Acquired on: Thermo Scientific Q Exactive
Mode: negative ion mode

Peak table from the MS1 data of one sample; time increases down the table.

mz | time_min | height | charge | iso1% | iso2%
251.097 | 15.50 | 1.6e5 | - | - | -
73.029 | 15.51 | 5.1e5 | - | - | -
264.100 | 15.51 | 1.9e5 | - | - | -
233.086 | 15.51 | 1.4e5 | - | - | -
155.065 | 15.52 | 1.3e5 | - | - | -
115.040 | 15.53 | 3.7e5 | 1 | 6 | -
115.003 | 15.53 | 2.5e5 | - | - | -
78.936 | 15.53 | 1.0e5 | - | - | -
96.938 | 15.54 | 2.7e5 | - | - | -
125.900 | 15.55 | 1.5e5 | - | - | -
97.000 | 15.56 | 2.8e5 | - | - | -
78.981 | 15.56 | 9.9e4 | - | - | -
147.067 | 15.56 | 1.8e5 | - | - | -
125.900 | 15.57 | 1.7e5 | - | - | -
96.939 | 15.60 | 2.7e5 | - | - | -
125.900 | 15.65 | 1.7e5 | - | - | -
116.071 | 15.65 | 6.0e5 | - | - | -
105.038 | 15.66 | 3.3e5 | - | - | -
155.065 | 15.67 | 1.2e5 | - | - | -
105.038 | 15.68 | 3.7e5 | - | - | -
356.103 | 15.69 | 9.8e4 | - | - | -
140.964 | 15.69 | 7.7e5 | 1 | 5 | -
97.000 | 15.70 | 2.7e5 | - | - | -
78.981 | 15.70 | 1.0e5 | - | - | -
96.938 | 15.71 | 2.6e5 | - | - | -
221.066 | 15.71 | 1.5e5 | - | - | -
105.038 | 15.72 | 3.5e5 | - | - | -
255.233 | 15.72 | 2.8e5 | 1 | 22 | -
96.939 | 15.72 | 2.6e5 | - | - | -
125.900 | 15.72 | 1.4e5 | - | - | -
125.900 | 15.76 | 1.4e5 | - | - | -
155.065 | 15.77 | 1.1e5 | - | - | -
96.938 | 15.77 | 2.6e5 | - | - | -
140.965 | 15.79 | 3.6e5 | - | - | -
97.000 | 15.79 | 2.7e5 | - | - | -
125.900 | 15.79 | 1.4e5 | - | - | -
78.981 | 15.80 | 9.8e4 | - | - | -
125.900 | 15.81 | 1.5e5 | - | - | -
141.071 | 15.82 | 7.2e5 | - | - | -
97.001 | 15.82 | 2.5e5 | - | - | -
115.040 | 15.83 | 3.8e5 | - | - | -
140.962 | 15.84 | 8.0e5 | - | - | -
83.025 | 15.84 | 7.2e5 | - | - | -
105.038 | 15.84 | 3.2e5 | - | - | -
294.179 | 15.84 | 1.2e5 | - | - | -
125.900 | 15.85 | 1.6e5 | - | - | -
140.962 | 15.86 | 7.6e5 | - | - | -
140.964 | 15.89 | 7.3e5 | - | - | -
141.071 | 15.90 | 6.9e5 | - | - | -
97.000 | 15.90 | 2.7e5 | - | - | -
156.997 | 15.92 | 1.3e5 | - | - | -
96.938 | 15.93 | 2.1e5 | - | - | -
140.962 | 15.93 | 6.8e5 | - | - | -
141.069 | 15.94 | 6.3e5 | - | - | -
140.963 | 15.96 | 6.7e5 | - | - | -
306.076 | 15.97 | 3.9e5 | - | - | -
293.176 | 15.97 | 5.9e5 | - | - | -
278.000 | 15.97 | 4.1e5 | - | - | -
320.047 | 15.97 | 2.1e5 | - | - | -
426.022 | 16.00 | 4.0e5 | - | - | -
612.147 | 16.01 | 1.3e5 | - | - | -
105.038 | 16.05 | 2.7e5 | - | - | -
141.069 | 16.08 | 5.2e5 | 1 | 5 | -
96.999 | 16.08 | 2.8e5 | - | - | -
96.940 | 16.09 | 2.1e5 | - | - | -
140.963 | 16.11 | 5.0e5 | - | - | -
132.965 | 16.11 | 1.0e5 | - | - | -
133.064 | 16.13 | 1.2e5 | - | - | -
611.144 | 16.14 | 4.9e5 | - | - | -
85.999 | 16.14 | 2.8e5 | - | - | -
667.063 | 16.14 | 1.2e5 | 1 | 28 | -
235.953 | 16.14 | 2.9e5 | - | - | -
89.024 | 16.15 | 4.0e5 | - | - | -
123.902 | 16.16 | 6.4e5 | - | - | -
85.999 | 16.16 | 2.8e5 | - | - | -
71.013 | 16.16 | 1.1e5 | - | - | -
129.055 | 16.17 | 1.9e5 | - | - | -
141.069 | 16.17 | 3.4e5 | - | - | -
96.999 | 16.17 | 2.5e5 | - | - | -
115.003 | 16.18 | 4.6e5 | - | - | -
96.938 | 16.18 | 3.6e5 | - | - | -
125.900 | 16.18 | 2.2e5 | - | - | -
506.991 | 16.18 | 1.7e5 | - | - | -
127.897 | 16.18 | 1.0e5 | - | - | -
78.937 | 16.19 | 1.2e5 | - | - | -
146.046 | 16.20 | 1.5e5 | - | - | -
97.000 | 16.21 | 3.5e5 | - | - | -
78.981 | 16.21 | 1.3e5 | - | - | -
105.038 | 16.21 | 2.7e5 | - | - | -
425.080 | 16.21 | 2.0e5 | - | - | -
190.936 | 16.21 | 1.9e5 | - | - | -
482.960 | 16.21 | 1.6e5 | - | - | -
122.033 | 16.21 | 1.4e5 | - | - | -
140.962 | 16.22 | 3.6e5 | - | - | -
134.894 | 16.22 | 3.1e5 | - | - | -
78.936 | 16.22 | 1.1e5 | - | - | -
125.900 | 16.23 | 2.3e5 | - | - | -
97.000 | 16.23 | 3.9e5 | - | - | -
133.063 | 16.23 | 1.1e5 | - | - | -
87.009 | 16.24 | 2.6e5 | - | - | -
101.024 | 16.25 | 2.9e5 | - | - | -
190.937 | 16.25 | 2.3e5 | - | - | -
78.937 | 16.25 | 1.1e5 | - | - | -
134.017 | 16.26 | 3.8e5 | - | - | -
203.023 | 16.26 | 1.7e5 | - | - | -
85.999 | 16.26 | 2.9e5 | - | - | -
98.972 | 16.26 | 1.2e5 | - | - | -
116.934 | 16.27 | 4.3e5 | - | - | -
141.070 | 16.27 | 4.1e5 | - | - | -
143.071 | 16.27 | 1.2e5 | - | - | -
133.063 | 16.27 | 1.1e5 | - | - | -
97.000 | 16.27 | 4.4e5 | - | - | -
115.040 | 16.27 | 4.3e5 | - | - | -
217.003 | 16.27 | 2.6e5 | - | - | -
92.975 | 16.28 | 1.7e5 | - | - | -
87.009 | 16.28 | 2.7e5 | - | - | -
105.038 | 16.28 | 2.5e5 | - | - | -
215.837 | 16.29 | 1.3e5 | - | - | -
141.069 | 16.30 | 2.9e5 | - | - | -
72.993 | 16.30 | 1.3e5 | - | - | -
442.016 | 16.30 | 1.0e5 | - | - | -
96.939 | 16.31 | 4.6e5 | - | - | -
140.963 | 16.31 | 3.8e5 | 1 | 5 | -
78.936 | 16.31 | 1.6e5 | - | - | -
132.964 | 16.31 | 1.0e5 | - | - | -
157.087 | 16.31 | 1.0e5 | - | - | -
198.917 | 16.31 | 2.1e5 | - | - | -
140.964 | 16.32 | 3.2e5 | - | - | -
191.106 | 16.32 | 3.0e5 | - | - | -
129.019 | 16.32 | 2.4e5 | - | - | -
521.982 | 16.32 | 1.9e5 | - | - | -
216.928 | 16.33 | 7.8e5 | - | - | -
125.900 | 16.33 | 2.0e5 | - | - | -
190.934 | 16.34 | 3.5e5 | - | - | -
114.936 | 16.36 | 8.1e5 | - | - | -
173.009 | 16.36 | 3.8e5 | - | - | -
190.937 | 16.36 | 2.7e5 | - | - | -
96.938 | 16.37 | 4.1e5 | - | - | -
87.009 | 16.37 | 3.0e5 | - | - | -
85.029 | 16.37 | 1.9e5 | - | - | -
129.055 | 16.39 | 1.9e5 | - | - | -
191.104 | 16.40 | 3.7e5 | - | - | -
78.981 | 16.40 | 1.6e5 | - | - | -
202.025 | 16.40 | 1.2e5 | 1 | 21 | -
97.000 | 16.40 | 4.7e5 | - | - | -
147.030 | 16.41 | 2.0e5 | - | - | -
98.024 | 16.41 | 2.6e5 | - | - | -
85.029 | 16.42 | 1.9e5 | - | - | -
166.014 | 16.42 | 1.7e5 | - | - | -
190.936 | 16.42 | 3.4e5 | - | - | -
140.964 | 16.42 | 3.0e5 | - | - | -
78.937 | 16.42 | 1.6e5 | - | - | -
96.939 | 16.43 | 4.5e5 | - | - | -
156.998 | 16.44 | 1.4e5 | - | - | -
96.938 | 16.44 | 3.1e5 | - | - | -
141.070 | 16.45 | 3.1e5 | 1 | 4 | -
98.974 | 16.45 | 2.8e5 | - | - | -
78.981 | 16.45 | 1.6e5 | - | - | -
158.925 | 16.46 | 1.0e5 | - | - | -
85.999 | 16.46 | 2.4e5 | - | - | -
190.937 | 16.47 | 3.3e5 | - | - | -
140.964 | 16.47 | 2.7e5 | - | - | -
78.937 | 16.47 | 1.5e5 | - | - | -
434.864 | 16.48 | 1.2e5 | - | - | -
140.962 | 16.49 | 2.8e5 | - | - | -
147.030 | 16.49 | 1.9e5 | - | - | -
78.936 | 16.49 | 1.5e5 | - | - | -
196.894 | 16.49 | 3.6e5 | - | - | -
105.038 | 16.50 | 2.2e5 | - | - | -
336.887 | 16.50 | 2.2e5 | - | - | -
190.933 | 16.50 | 3.7e5 | - | - | -
140.964 | 16.52 | 2.7e5 | - | - | -
78.937 | 16.52 | 1.4e5 | - | - | -
176.936 | 16.53 | 8.1e5 | - | - | -
292.923 | 16.53 | 2.2e5 | - | - | -
412.882 | 16.53 | 1.5e5 | - | - | -
159.965 | 16.53 | 1.9e5 | - | - | -
78.981 | 16.53 | 1.5e5 | - | - | -
87.009 | 16.54 | 2.9e5 | - | - | -
125.900 | 16.54 | 1.4e5 | - | - | -
96.960 | 16.54 | 1.2e5 | - | - | -
98.024 | 16.54 | 2.6e5 | - | - | -
78.936 | 16.54 | 1.5e5 | - | - | -
141.069 | 16.55 | 2.4e5 | 1 | 4 | -
314.905 | 16.55 | 3.0e5 | - | - | -
190.936 | 16.56 | 3.7e5 | - | - | -
87.009 | 16.57 | 3.0e5 | - | - | -
141.071 | 16.57 | 2.7e5 | - | - | -
129.019 | 16.58 | 2.5e5 | - | - | -
147.030 | 16.58 | 2.0e5 | - | - | -
190.938 | 16.58 | 1.9e5 | - | - | -
96.938 | 16.58 | 1.7e5 | - | - | -
85.999 | 16.59 | 2.9e5 | - | - | -
141.071 | 16.60 | 2.2e5 | - | - | -
96.939 | 16.60 | 3.7e5 | - | - | -
125.900 | 16.60 | 1.4e5 | - | - | -
85.029 | 16.62 | 2.0e5 | - | - | -
85.999 | 16.62 | 3.0e5 | - | - | -
78.982 | 16.62 | 1.4e5 | - | - | -
114.936 | 16.63 | 6.4e5 | - | - | -
87.009 | 16.63 | 2.9e5 | - | - | -
191.105 | 16.64 | 3.7e5 | 1 | 8 | -
78.981 | 16.64 | 1.4e5 | - | - | -
254.913 | 16.64 | 2.2e5 | - | - | -
112.012 | 16.64 | 1.5e5 | - | - | -
134.017 | 16.65 | 2.4e5 | - | - | -
129.055 | 16.66 | 2.0e5 | - | - | -
117.019 | 16.66 | 1.1e5 | - | - | -
97.000 | 16.67 | 3.9e5 | - | - | -
96.940 | 16.67 | 2.8e5 | - | - | -
76.970 | 16.69 | 2.1e5 | - | - | -
114.936 | 16.70 | 6.3e5 | - | - | -
140.963 | 16.70 | 2.4e5 | - | - | -
141.069 | 16.70 | 2.1e5 | - | - | -
85.029 | 16.70 | 1.9e5 | - | - | -
125.900 | 16.70 | 1.1e5 | - | - | -
105.038 | 16.72 | 2.1e5 | - | - | -
96.939 | 16.73 | 3.3e5 | - | - | -
97.000 | 16.74 | 3.4e5 | - | - | -
193.023 | 16.74 | 5.1e5 | - | - | -
143.107 | 16.74 | 2.4e5 | - | - | -
129.019 | 16.74 | 2.3e5 | - | - | -
85.029 | 16.74 | 2.1e5 | - | - | -
122.033 | 16.74 | 1.4e5 | - | - | -
213.085 | 16.74 | 1.3e5 | - | - | -
96.960 | 16.74 | 1.2e5 | - | - | -
125.900 | 16.74 | 1.1e5 | - | - | -
154.947 | 16.75 | 1.5e5 | - | - | -
96.999 | 16.76 | 3.2e5 | - | - | -
190.935 | 16.76 | 3.8e5 | 1 | 7 | -
96.939 | 16.76 | 3.3e5 | - | - | -
154.947 | 16.76 | 1.5e5 | - | - | -
134.047 | 16.77 | 1.4e5 | - | - | -
78.936 | 16.77 | 1.1e5 | - | - | -
114.936 | 16.78 | 6.2e5 | - | - | -
125.900 | 16.78 | 1.0e5 | - | - | -
125.900 | 16.80 | 1.1e5 | - | - | -
76.970 | 16.80 | 2.3e5 | - | - | -
154.947 | 16.81 | 1.5e5 | - | - | -
143.107 | 16.81 | 2.3e5 | - | - | -
147.030 | 16.81 | 1.9e5 | - | - | -
134.894 | 16.82 | 2.3e5 | - | - | -
190.932 | 16.82 | 2.0e5 | - | - | -
85.999 | 16.83 | 3.1e5 | - | - | -
156.998 | 16.84 | 1.8e5 | - | - | -
114.936 | 16.84 | 5.6e5 | - | - | -
125.900 | 16.86 | 1.0e5 | - | - | -
190.934 | 16.86 | 3.5e5 | 1 | 7 | -
141.069 | 16.86 | 1.6e5 | - | - | -
96.939 | 16.87 | 2.9e5 | - | - | -
140.963 | 16.87 | 2.1e5 | - | - | -
78.936 | 16.87 | 1.0e5 | - | - | -
114.936 | 16.87 | 5.8e5 | - | - | -
92.975 | 16.88 | 1.4e5 | - | - | -
191.102 | 16.88 | 3.7e5 | - | - | -
96.999 | 16.88 | 2.9e5 | - | - | -
134.894 | 16.88 | 2.6e5 | - | - | -
85.029 | 16.88 | 1.8e5 | - | - | -
190.936 | 16.89 | 3.5e5 | - | - | -
96.939 | 16.89 | 2.8e5 | - | - | -
140.964 | 16.89 | 2.0e5 | - | - | -
154.947 | 16.89 | 1.9e5 | - | - | -
76.970 | 16.90 | 2.7e5 | - | - | -
87.009 | 16.91 | 2.7e5 | - | - | -
96.938 | 16.91 | 1.5e5 | - | - | -
101.061 | 16.92 | 1.9e5 | - | - | -
140.962 | 16.92 | 1.9e5 | - | - | -
125.900 | 16.93 | 9.8e4 | - | - | -
154.947 | 16.94 | 2.0e5 | - | - | -
134.894 | 16.95 | 2.4e5 | - | - | -
191.104 | 16.96 | 3.6e5 | 1 | 7 | -
141.070 | 16.96 | 2.0e5 | - | - | -
105.038 | 16.99 | 1.8e5 | - | - | -
190.934 | 17.01 | 3.5e5 | 1 | 7 | -
96.939 | 17.01 | 2.5e5 | - | - | -
105.038 | 17.03 | 1.9e5 | - | - | -
272.883 | 17.03 | 1.2e5 | - | - | -
294.993 | 17.03 | 2.5e5 | - | - | -
85.999 | 17.04 | 3.1e5 | - | - | -
140.963 | 17.04 | 1.9e5 | - | - | -
154.947 | 17.04 | 2.3e5 | - | - | -
337.040 | 17.05 | 1.1e5 | - | - | -
134.894 | 17.06 | 2.7e5 | - | - | -
143.107 | 17.08 | 2.4e5 | - | - | -
190.937 | 17.09 | 2.6e5 | - | - | -
191.105 | 17.09 | 2.6e5 | - | - | -
154.947 | 17.09 | 2.5e5 | - | - | -
97.000 | 17.09 | 2.2e5 | - | - | -
96.939 | 17.09 | 2.0e5 | - | - | -
141.071 | 17.09 | 1.7e5 | - | - | -
85.029 | 17.09 | 1.7e5 | - | - | -
154.947 | 17.11 | 2.4e5 | - | - | -
140.964 | 17.12 | 1.7e5 | - | - | -
190.934 | 17.13 | 2.5e5 | - | - | -
191.103 | 17.14 | 2.3e5 | - | - | -
96.999 | 17.14 | 2.2e5 | - | - | -
141.069 | 17.14 | 1.7e5 | - | - | -
119.035 | 17.14 | 1.1e5 | - | - | -
154.947 | 17.15 | 2.5e5 | - | - | -
96.938 | 17.15 | 2.2e5 | - | - | -
140.962 | 17.15 | 1.7e5 | - | - | -
143.107 | 17.16 | 2.5e5 | - | - | -
145.153 | 17.18 | 1.5e5 | - | - | -
106.041 | 17.21 | 1.4e5 | - | - | -
96.977 | 17.21 | 1.0e5 | - | - | -
97.000 | 17.23 | 2.1e5 | - | - | -
227.101 | 17.23 | 3.7e5 | - | - | -
154.947 | 17.23 | 2.6e5 | - | - | -
141.070 | 17.23 | 1.7e5 | - | - | -
156.001 | 17.24 | 3.1e5 | - | - | -
145.043 | 17.25 | 1.8e5 | - | - | -
154.947 | 17.27 | 2.7e5 | - | - | -
145.152 | 17.28 | 1.7e5 | - | - | -
241.086 | 17.30 | 1.8e5 | - | - | -
95.980 | 17.30 | 1.6e5 | - | - | -
143.107 | 17.32 | 2.4e5 | - | - | -
146.966 | 17.32 | 4.1e5 | - | - | -
76.970 | 17.32 | 2.7e5 | - | - | -
265.057 | 17.33 | 2.2e5 | - | - | -
145.154 | 17.34 | 1.8e5 | 1 | 7 | -
146.095 | 17.36 | 1.2e5 | - | - | -
243.075 | 17.40 | 1.4e5 | - | - | -
278.000 | 17.41 | 7.1e5 | - | - | -
320.047 | 17.41 | 2.1e5 | - | - | -
136.991 | 17.41 | 1.5e5 | - | - | -
172.958 | 17.41 | 6.3e5 | - | - | -
154.947 | 17.43 | 2.8e5 | - | - | -
156.005 | 17.43 | 1.5e5 | - | - | -
141.070 | 17.45 | 1.5e5 | - | - | -
247.990 | 17.46 | 1.5e5 | - | - | -
356.171 | 17.46 | 1.0e5 | - | - | -
156.998 | 17.49 | 2.2e5 | - | - | -
96.938 | 17.50 | 1.9e5 | - | - | -
196.994 | 17.51 | 2.8e5 | - | - | -
232.979 | 17.51 | 1.4e5 | - | - | -
200.023 | 17.51 | 1.3e5 | - | - | -
138.019 | 17.51 | 4.0e5 | - | - | -
313.931 | 17.53 | 2.2e5 | - | - | -
76.970 | 17.57 | 2.9e5 | - | - | -
141.070 | 17.57 | 1.4e5 | - | - | -
154.947 | 17.59 | 2.6e5 | - | - | -
143.107 | 17.60 | 2.4e5 | - | - | -
191.102 | 17.60 | 2.2e5 | - | - | -
96.999 | 17.60 | 1.7e5 | - | - | -
141.071 | 17.61 | 1.2e5 | - | - | -
154.947 | 17.62 | 2.7e5 | - | - | -
141.069 | 17.63 | 1.3e5 | - | - | -
120.016 | 17.64 | 1.9e5 | - | - | -
97.000 | 17.65 | 1.8e5 | - | - | -
141.071 | 17.65 | 1.4e5 | - | - | -
145.153 | 17.65 | 1.0e5 | - | - | -
85.999 | 17.65 | 2.6e5 | - | - | -
236.952 | 17.70 | 4.9e5 | - | - | -
96.938 | 17.70 | 1.9e5 | - | - | -
85.999 | 17.71 | 2.5e5 | - | - | -
134.894 | 17.72 | 2.4e5 | - | - | -
85.999 | 17.76 | 2.6e5 | - | - | -
154.947 | 17.77 | 2.5e5 | - | - | -
141.070 | 17.77 | 1.3e5 | - | - | -
97.000 | 17.77 | 1.9e5 | - | - | -
85.029 | 17.79 | 1.8e5 | - | - | -
143.107 | 17.81 | 2.2e5 | - | - | -
87.009 | 17.81 | 2.6e5 | - | - | -
76.970 | 17.83 | 2.9e5 | - | - | -
191.104 | 17.84 | 3.6e5 | - | - | -
85.029 | 17.85 | 1.8e5 | - | - | -
140.964 | 17.85 | 1.2e5 | - | - | -
154.947 | 17.86 | 2.4e5 | - | - | -
190.936 | 17.86 | 3.4e5 | 1 | 7 | -
195.905 | 17.86 | 2.1e5 | - | - | -
76.970 | 17.87 | 2.4e5 | - | - | -
112.012 | 17.88 | 1.5e5 | - | - | -
143.107 | 17.89 | 2.3e5 | - | - | -
96.938 | 17.89 | 1.7e5 | - | - | -
140.962 | 17.89 | 1.1e5 | - | - | -
154.947 | 17.91 | 2.5e5 | - | - | -
254.913 | 17.91 | 2.4e5 | - | - | -
96.939 | 17.91 | 2.0e5 | - | - | -
140.964 | 17.91 | 1.2e5 | - | - | -
294.993 | 17.92 | 4.4e5 | - | - | -
337.040 | 17.92 | 1.9e5 | - | - | -
85.029 | 17.92 | 1.9e5 | - | - | -
97.000 | 17.93 | 2.0e5 | - | - | -
76.970 | 17.94 | 2.6e5 | - | - | -
85.999 | 17.94 | 2.3e5 | - | - | -
196.894 | 17.94 | 2.0e5 | - | - | -
252.924 | 17.94 | 2.3e5 | - | - | -
97.001 | 17.94 | 1.8e5 | - | - | -
293.997 | 17.94 | 1.1e5 | - | - | -
154.947 | 17.95 | 2.2e5 | - | - | -
96.977 | 17.95 | 1.0e5 | - | - | -
198.983 | 17.95 | 3.4e5 | - | - | -
87.009 | 17.95 | 2.9e5 | - | - | -
234.913 | 17.95 | 1.6e5 | - | - | -
